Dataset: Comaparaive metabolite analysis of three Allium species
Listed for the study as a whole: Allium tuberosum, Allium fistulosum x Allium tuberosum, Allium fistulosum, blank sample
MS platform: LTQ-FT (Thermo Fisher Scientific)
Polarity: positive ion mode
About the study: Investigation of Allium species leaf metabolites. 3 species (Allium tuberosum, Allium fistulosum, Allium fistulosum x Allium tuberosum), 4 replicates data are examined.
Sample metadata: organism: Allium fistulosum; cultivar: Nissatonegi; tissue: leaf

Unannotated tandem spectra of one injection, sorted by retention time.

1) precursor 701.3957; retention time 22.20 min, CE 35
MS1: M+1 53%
686.2770 Th / 74
682.6600 Th / 495
669.0744 Th / 95
668.1930 Th / 64
666.8579 Th / 112
665.3683 Th / 59
658.9031 Th / 46
657.1161 Th / 144
645.9879 Th / 131
626.5058 Th / 209
619.1052 Th / 112
587.3353 Th / 46
582.6475 Th / 61
556.8896 Th / 51
539.1066 Th / 1000
521.0153 Th / 354
494.9411 Th / 73
479.3113 Th / 50
473.3732 Th / 49
441.2048 Th / 148
416.2432 Th / 198
415.2679 Th / 54
403.7077 Th / 60
392.9820 Th / 48
376.4339 Th / 143
359.1478 Th / 85
337.9664 Th / 47
330.4019 Th / 182

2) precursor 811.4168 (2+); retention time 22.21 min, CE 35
1222.6206 Th / 43
1221.5688 Th / 58
1166.6743 Th / 31
1165.5452 Th / 110
1164.5364 Th / 151
1066.4915 Th / 41
1065.5029 Th / 64
994.4150 Th / 37
801.7826 Th / 58
794.1047 Th / 43
793.2972 Th / 67
788.8960 Th / 43
788.1098 Th / 152
737.4910 Th / 204
736.6071 Th / 1000
728.5901 Th / 32
727.7018 Th / 45
723.5350 Th / 30
722.6965 Th / 106
681.0513 Th / 78
680.1160 Th / 505
666.0640 Th / 114

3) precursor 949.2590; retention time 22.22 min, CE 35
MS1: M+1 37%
931.2957 Th / 270
926.4501 Th / 114
919.4929 Th / 949
918.6277 Th / 1000
917.7581 Th / 266
905.8707 Th / 197
904.3588 Th / 214
857.2377 Th / 393
845.0419 Th / 109
830.3157 Th / 280
808.5079 Th / 113
787.1512 Th / 455
786.1664 Th / 185
769.1724 Th / 272
759.1097 Th / 476
753.4393 Th / 163
749.3179 Th / 329
737.0430 Th / 153
725.4894 Th / 189
683.2131 Th / 145
658.4262 Th / 286
641.1777 Th / 113
624.2904 Th / 195
616.1741 Th / 146
516.4766 Th / 153
469.0867 Th / 132
377.3387 Th / 220
283.1468 Th / 169

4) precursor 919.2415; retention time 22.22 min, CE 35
904.2491 Th / 261
901.6586 Th / 235
901.0445 Th / 368
881.6918 Th / 414
876.4481 Th / 349
871.8763 Th / 162
860.7655 Th / 234
859.8206 Th / 754
843.2024 Th / 173
840.9691 Th / 210
823.3566 Th / 271
803.1613 Th / 150
768.3990 Th / 332
739.4620 Th / 375
729.6661 Th / 151
690.2468 Th / 192
594.3162 Th / 210
579.6622 Th / 201
577.4884 Th / 1000
576.7939 Th / 299
567.8087 Th / 206
521.2311 Th / 221
520.2366 Th / 449
497.1779 Th / 170
489.2966 Th / 182
455.8694 Th / 178
440.9298 Th / 179
412.2351 Th / 197

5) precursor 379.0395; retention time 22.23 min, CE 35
310.9626 Th / 1000
309.9528 Th / 363

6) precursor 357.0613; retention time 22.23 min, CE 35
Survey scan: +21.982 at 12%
340.9855 Th / 127
339.0510 Th / 1000
325.0403 Th / 110

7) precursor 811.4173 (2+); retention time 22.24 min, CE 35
1222.5245 Th / 44
1221.5322 Th / 74
1166.6108 Th / 48
1165.5220 Th / 116
1164.4795 Th / 168
1066.5173 Th / 41
1065.5022 Th / 63
801.7257 Th / 59
793.6678 Th / 86
789.0694 Th / 46
788.1629 Th / 221
737.4737 Th / 205
736.5759 Th / 1000
727.9892 Th / 40
723.1205 Th / 73
722.4417 Th / 99
680.9758 Th / 134
680.0738 Th / 506
666.6010 Th / 91
665.7722 Th / 76
308.2021 Th / 33

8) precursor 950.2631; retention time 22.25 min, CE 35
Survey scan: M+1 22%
932.4498 Th / 160
920.1390 Th / 507
919.0070 Th / 475
912.7114 Th / 437
906.5043 Th / 729
883.9122 Th / 175
872.2941 Th / 619
837.2004 Th / 224
833.6157 Th / 144
787.9963 Th / 1000
777.9807 Th / 169
770.3321 Th / 203
769.3653 Th / 303
749.5291 Th / 225
748.6374 Th / 195
746.7331 Th / 248
650.3613 Th / 184
592.0376 Th / 164
580.3063 Th / 449
558.0121 Th / 180
547.5363 Th / 208
527.8078 Th / 128
508.2322 Th / 149
396.0924 Th / 255
385.3935 Th / 225
329.0322 Th / 140
307.7814 Th / 204
285.1296 Th / 277

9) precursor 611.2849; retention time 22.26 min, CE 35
593.2440 Th / 37
592.4227 Th / 31
579.2283 Th / 77
578.2463 Th / 318
450.2040 Th / 176
449.1924 Th / 1000
448.1926 Th / 409
437.1760 Th / 143
436.2477 Th / 73
399.3445 Th / 143
398.3301 Th / 953
397.3284 Th / 451
369.1976 Th / 92
368.2047 Th / 55
367.2640 Th / 33
366.2383 Th / 128
365.2536 Th / 45
237.2306 Th / 44
236.1288 Th / 65
196.1490 Th / 55
195.0968 Th / 120

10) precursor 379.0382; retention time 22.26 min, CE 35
311.0482 Th / 1000
310.0002 Th / 300

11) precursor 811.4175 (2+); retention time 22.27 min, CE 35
1222.5645 Th / 49
1221.5427 Th / 58
1165.5529 Th / 104
1164.4952 Th / 151
1066.4858 Th / 47
1065.4299 Th / 62
801.6268 Th / 70
793.1923 Th / 68
788.9858 Th / 44
788.1060 Th / 196
737.5099 Th / 139
736.6013 Th / 1000
727.7559 Th / 42
723.1071 Th / 70
722.3835 Th / 63
681.0014 Th / 94
680.0839 Th / 479
666.0378 Th / 108

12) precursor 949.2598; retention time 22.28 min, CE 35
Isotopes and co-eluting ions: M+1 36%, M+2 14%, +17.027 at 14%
934.0979 Th / 89
931.6625 Th / 323
930.4455 Th / 211
919.1939 Th / 208
918.4985 Th / 175
917.8494 Th / 57
900.2732 Th / 143
889.9163 Th / 156
887.5461 Th / 49
875.9480 Th / 259
857.5759 Th / 163
830.0002 Th / 56
787.0355 Th / 1000
768.9167 Th / 115
755.1768 Th / 70
749.3724 Th / 127
737.3394 Th / 66
718.0743 Th / 95
641.1052 Th / 156
639.0591 Th / 63
625.2886 Th / 106
605.1294 Th / 49
512.9617 Th / 132
493.5222 Th / 46
473.2157 Th / 46
426.9907 Th / 54
339.0989 Th / 76
287.1980 Th / 139

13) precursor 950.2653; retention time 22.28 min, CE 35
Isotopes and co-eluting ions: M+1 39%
932.4706 Th / 519
931.3675 Th / 343
926.2021 Th / 151
920.0560 Th / 313
919.3663 Th / 525
917.9081 Th / 174
902.7122 Th / 265
895.9953 Th / 150
866.6262 Th / 151
863.2492 Th / 396
858.5920 Th / 215
852.1749 Th / 168
837.2143 Th / 370
822.7659 Th / 636
800.0126 Th / 498
788.0386 Th / 1000
750.6389 Th / 423
749.4224 Th / 586
649.5152 Th / 211
619.8895 Th / 231
604.3174 Th / 277
564.3459 Th / 259
547.4017 Th / 164
477.2560 Th / 303
464.1934 Th / 202
448.0983 Th / 198
413.1349 Th / 375
385.0740 Th / 172

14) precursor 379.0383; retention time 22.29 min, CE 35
310.9407 Th / 1000
310.0507 Th / 429

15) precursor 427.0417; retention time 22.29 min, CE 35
412.1563 Th / 181
410.9531 Th / 1000
408.4841 Th / 52
397.1833 Th / 67
396.0305 Th / 32
395.1294 Th / 82
381.0485 Th / 37
351.0551 Th / 31
307.9901 Th / 42
306.8305 Th / 40
296.9331 Th / 38
278.2146 Th / 162

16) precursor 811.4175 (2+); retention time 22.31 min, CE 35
1222.5511 Th / 48
1221.5762 Th / 74
1165.5508 Th / 106
1164.5367 Th / 144
1066.5903 Th / 44
1065.5675 Th / 65
994.5081 Th / 33
802.1486 Th / 37
794.0182 Th / 42
793.0995 Th / 66
788.5112 Th / 152
787.8420 Th / 99
737.5124 Th / 207
736.5919 Th / 1000
727.9382 Th / 64
723.6307 Th / 39
722.6291 Th / 160
680.5098 Th / 295
679.8120 Th / 261
666.0888 Th / 114

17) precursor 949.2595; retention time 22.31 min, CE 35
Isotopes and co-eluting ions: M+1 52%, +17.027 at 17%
931.1852 Th / 132
930.1633 Th / 105
894.3965 Th / 153
892.7234 Th / 331
878.8449 Th / 306
871.5367 Th / 138
863.1382 Th / 255
843.3521 Th / 145
827.4981 Th / 150
807.5107 Th / 528
799.2270 Th / 161
788.3749 Th / 236
787.1513 Th / 1000
763.2928 Th / 221
749.5851 Th / 391
739.3921 Th / 122
666.8024 Th / 209
660.3089 Th / 179
658.0015 Th / 112
618.9211 Th / 131
608.3062 Th / 354
565.4386 Th / 110
556.0933 Th / 214
553.9703 Th / 138
489.3267 Th / 147
452.1871 Th / 157
450.4688 Th / 110
370.3173 Th / 163

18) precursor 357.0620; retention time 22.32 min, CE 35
340.9883 Th / 136
339.0919 Th / 1000
325.0138 Th / 104

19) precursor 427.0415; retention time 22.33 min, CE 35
412.1157 Th / 109
410.8690 Th / 1000
409.0008 Th / 90
408.1609 Th / 43
397.1765 Th / 47
394.9207 Th / 30
390.8389 Th / 40
382.8325 Th / 37
354.2174 Th / 48
352.1510 Th / 32
350.9225 Th / 41
340.1090 Th / 57
339.2520 Th / 45
338.0133 Th / 31
297.0408 Th / 95
278.9799 Th / 31
278.1633 Th / 170
260.0685 Th / 30

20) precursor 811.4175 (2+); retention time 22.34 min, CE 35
1223.6069 Th / 36
1222.6289 Th / 74
1221.5238 Th / 81
1166.5649 Th / 72
1165.5618 Th / 150
1164.5435 Th / 335
1066.3911 Th / 73
1065.4406 Th / 115
995.6033 Th / 33
994.4927 Th / 53
801.9001 Th / 110
793.9581 Th / 47
793.1822 Th / 145
789.4275 Th / 37
788.5638 Th / 180
787.8741 Th / 177
737.9496 Th / 70
737.0511 Th / 1000
736.2770 Th / 942
727.7139 Th / 94
723.4891 Th / 48
722.6574 Th / 198
681.0002 Th / 138
680.0641 Th / 820
666.9592 Th / 41
666.0329 Th / 252
538.2968 Th / 34
308.3687 Th / 54

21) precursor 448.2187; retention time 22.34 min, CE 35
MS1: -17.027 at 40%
439.8048 Th / 60
434.2319 Th / 92
433.1578 Th / 40
429.9526 Th / 765
421.0543 Th / 47
407.1127 Th / 75
406.1263 Th / 114
403.9860 Th / 44
403.2238 Th / 71
389.2204 Th / 51
382.7659 Th / 45
375.2312 Th / 45
366.4505 Th / 37
363.8620 Th / 85
362.1385 Th / 63
354.2314 Th / 55
318.2974 Th / 68
303.1647 Th / 158
301.0129 Th / 58
286.0834 Th / 141
273.2567 Th / 55
269.1313 Th / 103
261.1075 Th / 105
237.1512 Th / 65
236.1971 Th / 214
225.0540 Th / 38
196.0933 Th / 41
195.1000 Th / 1000

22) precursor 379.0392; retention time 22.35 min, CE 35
311.0364 Th / 1000
310.1086 Th / 430

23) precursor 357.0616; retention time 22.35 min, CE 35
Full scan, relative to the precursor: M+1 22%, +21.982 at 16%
341.0323 Th / 139
339.0668 Th / 1000
325.0801 Th / 110

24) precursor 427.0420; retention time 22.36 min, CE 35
411.8918 Th / 113
410.9059 Th / 1000
409.1709 Th / 120
408.1932 Th / 47
394.9049 Th / 106
385.7272 Th / 34
382.9081 Th / 66
354.3458 Th / 53
351.6978 Th / 43
341.0913 Th / 31
278.2051 Th / 66

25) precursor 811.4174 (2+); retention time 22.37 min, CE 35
1222.5875 Th / 48
1221.5637 Th / 64
1166.5886 Th / 36
1165.5640 Th / 83
1164.5696 Th / 159
1066.5170 Th / 32
1065.4808 Th / 90
994.5046 Th / 33
801.7447 Th / 57
794.0079 Th / 43
793.0986 Th / 69
788.9987 Th / 35
788.1523 Th / 192
737.5235 Th / 224
736.5920 Th / 1000
727.7071 Th / 50
723.5747 Th / 34
722.6569 Th / 116
680.5518 Th / 253
679.8904 Th / 313
666.0404 Th / 100

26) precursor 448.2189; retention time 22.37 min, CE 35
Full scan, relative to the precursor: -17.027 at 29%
444.0835 Th / 86
438.7170 Th / 134
432.2727 Th / 76
431.5161 Th / 193
430.1392 Th / 576
420.4871 Th / 105
416.0873 Th / 69
409.4456 Th / 60
397.8010 Th / 62
391.7714 Th / 83
386.0076 Th / 56
367.0809 Th / 267
343.1200 Th / 52
333.8056 Th / 52
333.1241 Th / 142
318.1494 Th / 79
314.9516 Th / 120
297.1837 Th / 99
287.0002 Th / 58
283.0349 Th / 74
269.2587 Th / 101
268.3267 Th / 106
246.2455 Th / 54
236.2649 Th / 369
197.0695 Th / 74
196.1989 Th / 120
195.0653 Th / 1000
173.1388 Th / 77

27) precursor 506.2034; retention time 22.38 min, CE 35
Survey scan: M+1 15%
487.9530 Th / 49
344.1035 Th / 871
339.0881 Th / 67
321.1152 Th / 51
177.1429 Th / 1000
145.1754 Th / 50

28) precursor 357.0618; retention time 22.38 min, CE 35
341.0229 Th / 129
339.0841 Th / 1000
325.0164 Th / 109

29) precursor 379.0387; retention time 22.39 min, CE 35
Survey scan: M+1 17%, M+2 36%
311.1148 Th / 1000
310.1154 Th / 395

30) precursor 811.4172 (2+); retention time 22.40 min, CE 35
1222.5801 Th / 39
1221.5691 Th / 63
1165.4741 Th / 97
1164.5120 Th / 156
1066.5659 Th / 37
1065.4733 Th / 71
994.4468 Th / 40
793.6876 Th / 62
792.8335 Th / 39
788.9376 Th / 39
788.1376 Th / 178
737.5029 Th / 177
736.6005 Th / 1000
727.7105 Th / 40
723.0230 Th / 81
722.3969 Th / 64
681.0489 Th / 59
680.0859 Th / 540
667.0098 Th / 32
666.1575 Th / 122

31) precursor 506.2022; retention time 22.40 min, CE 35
344.0878 Th / 1000
339.1700 Th / 76
321.1967 Th / 62
177.0396 Th / 975
145.0662 Th / 54

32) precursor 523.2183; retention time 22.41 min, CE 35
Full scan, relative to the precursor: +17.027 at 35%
508.2325 Th / 294
506.8646 Th / 292
505.2548 Th / 657
499.4058 Th / 540
498.0371 Th / 168
491.2605 Th / 270
490.0723 Th / 227
487.0456 Th / 503
486.3051 Th / 258
481.4824 Th / 162
479.0859 Th / 491
476.8564 Th / 442
472.0052 Th / 160
469.1337 Th / 244
461.1827 Th / 502
459.1176 Th / 159
439.0493 Th / 264
436.7460 Th / 178
430.7946 Th / 160
419.2020 Th / 191
415.2621 Th / 188
390.9025 Th / 226
363.1340 Th / 167
361.2714 Th / 275
357.0012 Th / 1000
343.3349 Th / 237
295.3651 Th / 235
219.0615 Th / 435

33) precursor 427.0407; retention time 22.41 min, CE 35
413.1383 Th / 40
412.0383 Th / 72
410.9777 Th / 1000
409.1541 Th / 149
396.1442 Th / 48
395.1298 Th / 79
385.0825 Th / 36
383.0213 Th / 59
380.7440 Th / 32
367.1294 Th / 38
365.9160 Th / 55
297.0628 Th / 95
278.0927 Th / 213

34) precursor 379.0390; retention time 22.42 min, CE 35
310.9257 Th / 1000
309.9859 Th / 370

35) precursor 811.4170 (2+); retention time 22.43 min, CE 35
1222.5898 Th / 41
1221.5096 Th / 65
1166.5239 Th / 43
1165.5110 Th / 119
1164.5405 Th / 171
1066.4797 Th / 39
1065.4065 Th / 71
994.5017 Th / 41
801.7381 Th / 56
793.6912 Th / 65
788.9688 Th / 53
788.1121 Th / 196
737.5751 Th / 160
736.5954 Th / 1000
727.6011 Th / 32
723.4628 Th / 30
722.5980 Th / 107
681.0146 Th / 85
680.0698 Th / 448
667.0609 Th / 38
666.0845 Th / 126

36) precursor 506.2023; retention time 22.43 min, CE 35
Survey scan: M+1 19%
488.0584 Th / 53
344.1179 Th / 1000
339.2093 Th / 45
321.1414 Th / 32
177.0581 Th / 884
145.0816 Th / 42

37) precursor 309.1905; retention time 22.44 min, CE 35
299.9525 Th / 35
294.0959 Th / 38
291.1727 Th / 126
282.0705 Th / 707
280.9821 Th / 1000
279.8276 Th / 95
267.9734 Th / 292
266.9560 Th / 243
266.0810 Th / 92
264.9943 Th / 39
263.2148 Th / 49
247.0547 Th / 89
246.0109 Th / 644
245.0787 Th / 820
244.0164 Th / 284
211.1563 Th / 49
210.0801 Th / 77
209.0617 Th / 117
208.2308 Th / 60
204.0489 Th / 177
203.0708 Th / 192
202.0065 Th / 199
181.1748 Th / 42
179.9028 Th / 30
177.1040 Th / 41
176.0968 Th / 59
175.1366 Th / 79

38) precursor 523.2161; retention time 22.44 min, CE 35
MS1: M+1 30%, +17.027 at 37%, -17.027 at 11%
513.5919 Th / 290
512.6231 Th / 207
506.0637 Th / 287
505.1842 Th / 830
504.3334 Th / 354
487.0302 Th / 1000
481.7891 Th / 247
479.1782 Th / 288
477.0242 Th / 474
471.6630 Th / 229
462.8939 Th / 250
458.3178 Th / 208
442.8693 Th / 436
441.7533 Th / 824
432.2905 Th / 311
423.7632 Th / 332
405.1152 Th / 231
403.2686 Th / 367
402.1737 Th / 433
389.2360 Th / 224
364.0308 Th / 269
363.0412 Th / 661
361.1615 Th / 240
360.2331 Th / 501
357.0646 Th / 924
351.6584 Th / 210
311.3312 Th / 229
219.2285 Th / 544

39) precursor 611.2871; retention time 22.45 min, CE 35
593.2133 Th / 67
592.2442 Th / 34
579.2104 Th / 102
578.3041 Th / 274
450.3394 Th / 193
449.2410 Th / 1000
448.1888 Th / 421
437.1812 Th / 158
436.2772 Th / 82
435.2110 Th / 31
399.3057 Th / 208
398.2601 Th / 970
397.2608 Th / 471
369.1691 Th / 77
368.2195 Th / 63
367.2433 Th / 48
366.2847 Th / 124
365.2627 Th / 45
287.1539 Th / 142
237.1505 Th / 35
236.1199 Th / 72
196.2055 Th / 59
195.1187 Th / 129

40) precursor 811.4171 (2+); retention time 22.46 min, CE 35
1223.6272 Th / 31
1222.6271 Th / 79
1221.5403 Th / 106
1166.6560 Th / 48
1165.5403 Th / 142
1164.5398 Th / 242
1066.3950 Th / 74
1065.4021 Th / 112
995.4913 Th / 32
994.5236 Th / 62
801.7467 Th / 108
793.9102 Th / 36
793.2153 Th / 94
789.0717 Th / 40
788.1226 Th / 249
737.9814 Th / 41
737.0674 Th / 876
736.3691 Th / 1000
728.4902 Th / 42
727.6560 Th / 71
723.1843 Th / 113
722.3931 Th / 176
680.9062 Th / 125
680.0951 Th / 765
666.9037 Th / 34
666.1243 Th / 190
538.1215 Th / 40

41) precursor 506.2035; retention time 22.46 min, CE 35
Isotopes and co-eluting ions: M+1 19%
487.9756 Th / 51
474.0721 Th / 39
462.0840 Th / 40
344.2141 Th / 1000
339.1840 Th / 56
321.1056 Th / 49
177.1222 Th / 835
145.1440 Th / 55

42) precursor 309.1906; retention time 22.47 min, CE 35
291.1084 Th / 113
282.0443 Th / 722
281.0550 Th / 1000
280.0623 Th / 88
267.9792 Th / 252
266.9845 Th / 275
266.0564 Th / 104
264.9696 Th / 42
262.9705 Th / 37
247.0836 Th / 65
246.0845 Th / 593
245.0576 Th / 921
244.0347 Th / 221
224.9608 Th / 36
210.0768 Th / 125
209.0565 Th / 97
208.2247 Th / 60
204.0110 Th / 213
203.0381 Th / 199
202.0742 Th / 161
181.0893 Th / 31
180.1101 Th / 52
177.1752 Th / 43
176.0784 Th / 57
175.0021 Th / 83

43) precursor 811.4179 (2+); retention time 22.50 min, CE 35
1222.5659 Th / 45
1221.6261 Th / 69
1165.5334 Th / 118
1164.5707 Th / 152
1066.4976 Th / 45
1065.4548 Th / 77
994.5337 Th / 47
801.7296 Th / 78
794.1218 Th / 37
793.2429 Th / 63
789.1887 Th / 39
788.1976 Th / 182
737.4937 Th / 167
736.6166 Th / 1000
728.0228 Th / 37
723.7177 Th / 30
722.6335 Th / 143
681.1048 Th / 93
680.1349 Th / 493
666.4528 Th / 39
665.8491 Th / 56

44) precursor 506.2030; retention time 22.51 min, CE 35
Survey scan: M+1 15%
496.9339 Th / 57
490.2064 Th / 56
489.2689 Th / 34
487.9907 Th / 392
487.1975 Th / 44
474.1490 Th / 196
464.8885 Th / 33
462.1440 Th / 116
460.2053 Th / 31
459.4695 Th / 40
445.3989 Th / 57
425.0675 Th / 90
420.2094 Th / 51
414.2332 Th / 49
390.1979 Th / 46
378.0293 Th / 70
357.2793 Th / 58
344.1535 Th / 955
343.0305 Th / 35
338.9290 Th / 65
307.7776 Th / 40
293.0400 Th / 34
259.9700 Th / 57
177.1633 Th / 1000
145.0341 Th / 94

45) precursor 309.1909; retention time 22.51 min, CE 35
291.0964 Th / 148
281.9645 Th / 635
281.0115 Th / 1000
280.0704 Th / 96
268.0462 Th / 303
266.9830 Th / 318
266.0757 Th / 143
264.9592 Th / 36
263.0424 Th / 48
246.9955 Th / 65
246.0649 Th / 487
245.0535 Th / 856
244.0557 Th / 257
239.9093 Th / 44
217.0207 Th / 31
211.0305 Th / 39
210.1270 Th / 124
209.0625 Th / 82
208.0894 Th / 35
203.9295 Th / 143
202.9478 Th / 200
201.9946 Th / 154
181.0566 Th / 38
177.0424 Th / 34
176.0981 Th / 60
175.1611 Th / 45

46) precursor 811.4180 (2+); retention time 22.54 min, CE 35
1222.6350 Th / 43
1221.5731 Th / 56
1166.5098 Th / 38
1165.4896 Th / 90
1164.5237 Th / 157
1065.4862 Th / 66
994.4565 Th / 39
801.9942 Th / 47
801.3162 Th / 31
793.9940 Th / 37
793.1425 Th / 76
788.6218 Th / 126
787.8017 Th / 88
737.5574 Th / 137
736.6124 Th / 1000
727.9741 Th / 50
722.6378 Th / 123
681.0433 Th / 107
680.0649 Th / 504
666.5329 Th / 73
665.7643 Th / 70

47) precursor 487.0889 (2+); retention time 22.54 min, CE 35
810.9606 Th / 167
687.1587 Th / 48
646.8915 Th / 86
524.9731 Th / 158
524.1752 Th / 47
523.0469 Th / 85
522.3948 Th / 45
520.9913 Th / 161
507.0642 Th / 126
505.1132 Th / 44
471.7972 Th / 30
441.2057 Th / 32
405.9784 Th / 209
396.8270 Th / 64
361.0231 Th / 51
323.9833 Th / 37
288.1424 Th / 34
287.0874 Th / 1000
147.1255 Th / 38

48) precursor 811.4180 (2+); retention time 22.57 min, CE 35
1222.4781 Th / 39
1221.5424 Th / 60
1166.5000 Th / 30
1165.5186 Th / 105
1164.5192 Th / 147
1066.4463 Th / 49
1065.4045 Th / 80
802.0673 Th / 51
794.0385 Th / 52
793.1917 Th / 84
788.6398 Th / 102
787.9167 Th / 120
737.4792 Th / 183
736.5571 Th / 1000
728.0789 Th / 38
723.5026 Th / 58
722.6257 Th / 112
680.9471 Th / 76
680.1127 Th / 469
666.0859 Th / 106

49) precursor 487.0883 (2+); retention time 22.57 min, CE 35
811.0755 Th / 159
810.2612 Th / 33
686.9157 Th / 59
646.9669 Th / 84
524.9902 Th / 170
523.0170 Th / 109
522.1261 Th / 36
521.0094 Th / 131
520.0904 Th / 48
506.9701 Th / 152
471.8799 Th / 44
460.9215 Th / 31
405.8889 Th / 180
396.9803 Th / 68
361.1239 Th / 42
288.1482 Th / 35
287.0865 Th / 1000
147.0455 Th / 43

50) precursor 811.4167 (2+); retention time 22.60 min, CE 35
1222.6490 Th / 60
1221.5613 Th / 91
1166.6123 Th / 54
1165.5565 Th / 147
1164.5410 Th / 234
1066.4941 Th / 63
1065.4915 Th / 94
994.4668 Th / 65
801.7541 Th / 98
794.1155 Th / 60
793.2152 Th / 96
788.9611 Th / 64
788.0861 Th / 315
737.1503 Th / 1000
736.3080 Th / 806
728.5071 Th / 40
727.7289 Th / 77
723.0446 Th / 124
722.4004 Th / 111
681.0417 Th / 148
680.0724 Th / 750
666.9295 Th / 39
666.0103 Th / 230
308.1619 Th / 55

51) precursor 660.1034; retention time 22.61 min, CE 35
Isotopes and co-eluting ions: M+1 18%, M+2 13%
584.9853 Th / 103
530.9473 Th / 1000
428.0256 Th / 115
348.2086 Th / 39
219.1290 Th / 182
